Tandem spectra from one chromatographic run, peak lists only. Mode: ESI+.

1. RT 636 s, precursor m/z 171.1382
MAJOR (> 10 %)	171.140 / 166.013 / 154.052 / 153.104 / 131.968 / 129.096
MINOR (≤ 10 %)	153.953 / 128.985 / 128.143

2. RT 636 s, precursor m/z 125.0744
MAJOR (> 10 %)	116.970 / 115.961 / 83.061

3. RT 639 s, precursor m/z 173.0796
MAJOR (> 10 %)	173.080 / 133.926 / 130.061
MINOR (≤ 10 %)	169.950 / 153.952 / 149.962 / 92.901

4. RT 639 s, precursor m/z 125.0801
MAJOR (> 10 %)	115.963 / 80.052

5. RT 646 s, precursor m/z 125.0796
MAJOR (> 10 %)	117.957 / 116.971 / 115.962 / 84.960 / 84.061 / 78.034

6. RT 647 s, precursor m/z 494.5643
MAJOR (> 10 %)	494.570
MINOR (≤ 10 %)	476.675 / 475.283 / 454.195 / 446.757 / 445.835 / 429.805 / 426.793 / 412.713 / 405.764 / 386.693 / 380.998 / 353.167 / 313.925 / 302.863 / 284.815 / 278.908 / 254.140 / 242.940 / 240.981 / 228.887 / 223.090 / 200.990 / 146.979 / 140.072 / 131.086 / 113.058 / 101.061

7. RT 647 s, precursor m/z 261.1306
MAJOR (> 10 %)	261.131
MINOR (≤ 10 %)	236.899 / 234.001 / 233.861 / 230.861 / 220.126 / 220.011 / 217.011 / 215.971 / 215.117 / 196.987 / 189.075 / 183.107 / 178.976 / 174.984 / 137.101 / 121.048

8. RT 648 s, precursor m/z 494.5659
MAJOR (> 10 %)	494.567
MINOR (≤ 10 %)	491.267 / 475.181 / 450.760 / 432.671 / 431.360 / 414.029 / 407.710 / 375.449 / 372.801 / 363.171 / 359.264 / 287.264 / 266.826 / 266.095 / 232.073 / 230.064 / 224.906 / 195.811 / 190.023 / 184.875 / 138.979 / 132.991 / 119.083 / 107.031 / 90.979 / 90.053 / 85.098

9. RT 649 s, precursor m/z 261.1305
MAJOR (> 10 %)	261.129 / 203.067
MINOR (≤ 10 %)	243.888 / 237.027 / 231.895 / 226.154 / 222.864 / 206.120 / 195.952 / 191.131 / 179.114 / 161.090 / 134.999 / 80.948

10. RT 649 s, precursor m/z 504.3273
MAJOR (> 10 %)	504.328 / 502.312 / 501.382 / 444.311 / 407.274 / 384.944 / 344.797 / 254.136 / 191.127 / 100.073
MINOR (≤ 10 %)	485.190 / 482.965 / 464.696 / 445.317 / 441.303 / 411.260 / 392.216 / 388.817 / 352.802 / 304.889 / 298.882 / 249.104 / 238.949 / 228.201 / 224.967 / 207.096 / 125.151 / 99.044

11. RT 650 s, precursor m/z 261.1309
MAJOR (> 10 %)	261.130 / 218.127 / 195.955 / 194.945 / 185.095 / 173.981 / 162.062 / 136.053
MINOR (≤ 10 %)	243.882 / 227.136 / 220.871 / 218.088

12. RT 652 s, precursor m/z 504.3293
MAJOR (> 10 %)	504.330 / 502.315 / 234.112
MINOR (≤ 10 %)	501.352 / 483.184 / 458.788 / 445.309 / 444.302 / 432.828 / 420.848 / 401.248 / 400.995 / 393.211 / 392.192 / 390.247 / 361.277 / 346.160 / 332.210 / 306.174 / 264.944 / 222.868 / 209.078 / 190.988 / 185.228 / 154.973 / 150.126 / 146.098 / 143.120

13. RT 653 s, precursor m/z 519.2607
MAJOR (> 10 %)	519.260 / 363.172
MINOR (≤ 10 %)	517.360 / 516.398 / 501.145 / 498.697 / 498.426 / 493.154 / 486.366 / 476.317 / 475.300 / 458.829 / 456.677 / 455.837 / 430.732 / 420.987 / 419.234 / 417.866 / 417.125 / 355.819 / 349.161 / 269.018 / 251.049 / 217.913 / 199.032 / 95.049 / 89.057 / 87.043

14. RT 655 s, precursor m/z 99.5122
MAJOR (> 10 %)	97.009 / 92.948 / 88.004 / 78.997

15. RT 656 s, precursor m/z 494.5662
MAJOR (> 10 %)	494.565 / 475.293 / 363.173
MINOR (≤ 10 %)	492.292 / 492.084 / 486.189 / 476.298 / 448.810 / 441.222 / 406.708 / 383.917 / 358.758 / 328.724 / 307.112 / 266.786 / 266.146 / 265.249 / 265.177 / 251.049 / 237.034 / 230.898 / 221.862 / 219.960 / 176.054 / 138.069 / 135.004 / 115.064 / 80.948

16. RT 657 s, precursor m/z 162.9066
MAJOR (> 10 %)	162.904 / 136.989 / 119.009
MINOR (≤ 10 %)	124.045 / 119.944 / 118.957 / 116.974

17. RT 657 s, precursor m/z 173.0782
MAJOR (> 10 %)	173.078 / 154.110 / 152.971 / 151.943 / 136.116 / 131.057 / 125.963
MINOR (≤ 10 %)	158.971 / 153.956 / 149.010 / 145.105 / 134.958 / 131.943 / 113.926

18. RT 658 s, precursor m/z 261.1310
MAJOR (> 10 %)	261.128 / 256.895 / 236.949 / 214.095 / 205.107 / 155.126 / 134.999 / 126.968
MINOR (≤ 10 %)	253.896 / 238.002 / 237.892 / 231.951 / 189.879 / 185.002 / 175.043 / 153.028 / 80.949

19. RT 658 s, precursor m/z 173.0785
MAJOR (> 10 %)	173.079 / 130.965 / 130.062
MINOR (≤ 10 %)	156.983 / 148.947 / 132.059 / 92.903

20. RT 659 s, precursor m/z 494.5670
MAJOR (> 10 %)	494.566
MINOR (≤ 10 %)	491.387 / 476.783 / 475.287 / 463.801 / 445.747 / 441.984 / 432.865 / 428.709 / 416.436 / 401.130 / 399.007 / 370.019 / 362.806 / 360.908 / 314.079 / 310.946 / 308.115 / 284.811 / 281.169 / 253.051 / 251.043 / 239.995 / 219.059 / 202.950 / 132.992 / 131.004 / 115.961

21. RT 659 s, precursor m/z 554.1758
MAJOR (> 10 %)	373.096 / 372.100 / 371.102 / 356.070 / 355.070 / 301.058 / 300.060 / 299.062 / 286.005 / 285.011 / 281.050 / 266.996 / 226.044 / 225.042 / 224.062 / 223.062 / 207.030
MINOR (≤ 10 %)	374.086 / 358.067 / 357.060 / 297.086 / 287.004 / 283.045 / 268.984 / 268.003 / 227.021 / 209.010 / 208.031

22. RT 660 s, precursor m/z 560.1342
MAJOR (> 10 %)	560.132
MINOR (≤ 10 %)	548.890 / 531.657 / 523.991 / 518.706 / 439.258 / 408.880 / 404.075 / 374.093 / 371.094 / 358.071 / 327.872 / 303.059 / 296.905 / 287.009 / 286.805 / 285.049 / 283.811 / 275.080 / 227.036 / 226.048 / 225.062 / 224.072 / 223.179 / 188.011 / 184.886 / 135.042 / 117.093

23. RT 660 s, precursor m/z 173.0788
MAJOR (> 10 %)	173.078 / 133.931
MINOR (≤ 10 %)	153.959 / 133.998 / 132.956

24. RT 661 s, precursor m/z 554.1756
MAJOR (> 10 %)	373.096 / 372.105 / 371.101 / 356.061 / 355.070 / 300.060 / 299.062 / 297.089 / 285.010 / 281.052 / 266.998 / 226.041 / 225.043 / 224.069 / 223.064 / 207.035
MINOR (≤ 10 %)	551.391 / 551.339 / 519.142 / 393.020 / 374.110 / 358.077 / 357.067 / 298.083 / 283.043 / 265.014 / 227.022 / 208.029

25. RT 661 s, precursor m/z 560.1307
MAJOR (> 10 %)	557.485 / 536.309 / 535.019 / 522.909 / 520.278 / 499.457 / 467.979 / 464.711 / 455.722 / 420.843 / 416.015 / 400.656 / 374.107 / 373.106 / 372.100 / 371.795 / 356.054 / 335.223 / 297.822 / 296.964 / 289.132 / 247.088 / 228.040 / 227.039 / 166.098 / 148.914 / 135.005 / 107.967

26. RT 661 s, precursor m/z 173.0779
MAJOR (> 10 %)	173.079 / 130.060
MINOR (≤ 10 %)	154.967 / 149.958 / 142.964 / 125.964 / 87.044 / 82.982

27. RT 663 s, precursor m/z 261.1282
MAJOR (> 10 %)	261.130 / 236.897 / 192.150 / 179.092 / 147.950
MINOR (≤ 10 %)	243.886 / 234.863 / 214.950 / 204.020 / 178.972 / 146.070

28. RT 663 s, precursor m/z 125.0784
MAJOR (> 10 %)	125.079 / 116.973 / 115.964 / 101.006 / 96.039 / 84.961 / 83.060 / 78.034

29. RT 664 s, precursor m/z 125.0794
MAJOR (> 10 %)	117.935 / 116.971 / 115.965 / 96.046 / 84.078 / 83.062 / 82.943

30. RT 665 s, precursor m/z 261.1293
MAJOR (> 10 %)	261.130 / 116.970
MINOR (≤ 10 %)	255.893 / 238.879 / 230.860 / 222.099 / 220.867 / 218.109 / 217.868 / 205.934 / 201.951 / 201.166 / 196.984 / 188.959 / 173.992 / 80.947

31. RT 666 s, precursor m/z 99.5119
MAJOR (> 10 %)	97.008 / 83.998 / 79.001
MINOR (≤ 10 %)	98.003 / 89.902

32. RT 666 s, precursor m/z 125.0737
MAJOR (> 10 %)	125.071 / 116.972 / 115.964 / 102.944 / 84.046 / 82.944

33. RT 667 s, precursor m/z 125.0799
MAJOR (> 10 %)	119.957 / 118.969 / 116.972 / 115.966 / 101.952 / 97.077 / 84.044 / 80.054

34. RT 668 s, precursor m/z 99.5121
MAJOR (> 10 %)	98.010 / 97.031 / 97.009 / 88.003 / 83.998

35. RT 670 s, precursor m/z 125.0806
MAJOR (> 10 %)	116.972 / 108.047 / 80.047

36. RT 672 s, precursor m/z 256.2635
MAJOR (> 10 %)	256.261 / 233.901
MINOR (≤ 10 %)	251.914 / 239.144 / 234.901 / 232.136 / 231.964 / 231.908 / 231.888 / 228.888 / 225.005 / 214.986 / 208.887 / 123.055 / 85.099

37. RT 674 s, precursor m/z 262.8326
MAJOR (> 10 %)	261.131 / 256.881 / 238.881 / 215.974 / 205.898 / 153.124
MINOR (≤ 10 %)	235.089 / 233.895 / 215.896 / 151.976 / 146.072 / 130.996

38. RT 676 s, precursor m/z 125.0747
MAJOR (> 10 %)	125.078 / 116.971 / 90.938 / 84.959 / 78.035

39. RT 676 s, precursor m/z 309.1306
MAJOR (> 10 %)	309.130 / 296.159 / 293.187 / 290.894 / 270.965 / 270.284 / 256.261 / 200.855 / 151.013 / 140.898
MINOR (≤ 10 %)	299.874 / 295.224 / 274.875 / 274.257 / 271.260 / 268.851 / 266.964 / 263.120 / 244.840 / 240.870 / 229.213 / 228.990 / 220.875 / 204.895 / 167.139 / 157.001 / 107.952 / 80.946

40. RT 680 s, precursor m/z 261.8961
MAJOR (> 10 %)	261.896 / 260.195 / 257.906 / 254.886 / 244.225 / 233.881 / 220.001 / 218.048 / 188.116 / 149.056 / 146.064 / 145.097 / 135.006 / 129.027 / 126.968 / 107.068 / 82.944

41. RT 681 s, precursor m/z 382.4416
MAJOR (> 10 %)	382.444
MINOR (≤ 10 %)	380.039 / 377.010 / 363.074 / 359.315 / 341.791 / 338.379 / 312.847 / 310.850 / 276.088 / 244.952 / 244.878 / 240.969 / 229.050 / 216.921 / 182.895 / 162.908 / 135.002 / 80.947

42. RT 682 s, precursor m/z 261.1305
MAJOR (> 10 %)	261.130 / 188.891
MINOR (≤ 10 %)	259.121 / 256.884 / 253.910 / 233.905 / 227.152 / 220.866 / 219.929 / 218.121 / 217.132 / 216.113 / 195.866 / 184.897 / 178.148 / 167.865 / 162.103 / 77.007

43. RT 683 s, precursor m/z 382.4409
MAJOR (> 10 %)	382.440
MINOR (≤ 10 %)	366.225 / 365.364 / 358.815 / 344.772 / 343.209 / 337.919 / 327.112 / 315.934 / 315.014 / 313.212 / 308.784 / 303.302 / 302.978 / 302.133 / 301.938 / 297.803 / 295.810 / 259.051 / 206.998 / 184.888 / 176.894 / 159.069 / 153.072 / 151.070 / 135.003 / 98.968 / 80.946

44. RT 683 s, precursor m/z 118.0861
MAJOR (> 10 %)	118.086
MINOR (≤ 10 %)	94.941

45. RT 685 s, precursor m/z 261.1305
MAJOR (> 10 %)	261.131
MINOR (≤ 10 %)	243.882 / 237.970 / 231.907 / 230.875 / 220.860 / 199.149 / 178.978 / 177.974 / 135.008 / 109.034

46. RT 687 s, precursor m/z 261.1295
MAJOR (> 10 %)	261.129 / 80.946
MINOR (≤ 10 %)	252.985 / 251.890 / 242.941 / 233.903 / 230.874 / 220.868 / 218.127 / 196.873 / 186.869 / 178.880 / 162.051 / 134.074

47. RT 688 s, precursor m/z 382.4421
MAJOR (> 10 %)	382.443
MINOR (≤ 10 %)	379.828 / 378.776 / 361.819 / 360.934 / 347.816 / 347.768 / 342.131 / 339.790 / 318.944 / 317.915 / 309.125 / 284.867 / 265.852 / 262.926 / 261.893 / 221.012 / 207.111 / 203.004 / 184.886 / 179.073 / 175.029 / 153.127 / 137.054 / 135.006 / 130.162 / 128.950 / 107.968

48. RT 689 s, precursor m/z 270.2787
MAJOR (> 10 %)	270.281 / 135.000
MINOR (≤ 10 %)	212.099 / 190.038 / 161.978 / 134.020 / 115.076

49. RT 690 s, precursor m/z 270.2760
MAJOR (> 10 %)	251.969 / 250.762 / 225.113 / 205.996 / 197.998 / 195.184 / 173.008 / 137.046 / 135.003 / 111.113 / 97.103

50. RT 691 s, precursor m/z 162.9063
MAJOR (> 10 %)	162.905 / 133.973 / 116.975 / 116.953
MINOR (≤ 10 %)	141.978

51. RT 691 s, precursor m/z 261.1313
MAJOR (> 10 %)	238.890 / 233.992 / 233.905 / 203.088 / 177.010 / 172.987 / 160.910 / 80.947

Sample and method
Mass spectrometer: maXis
Run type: blank
Dataset: CalTech murine model autism study
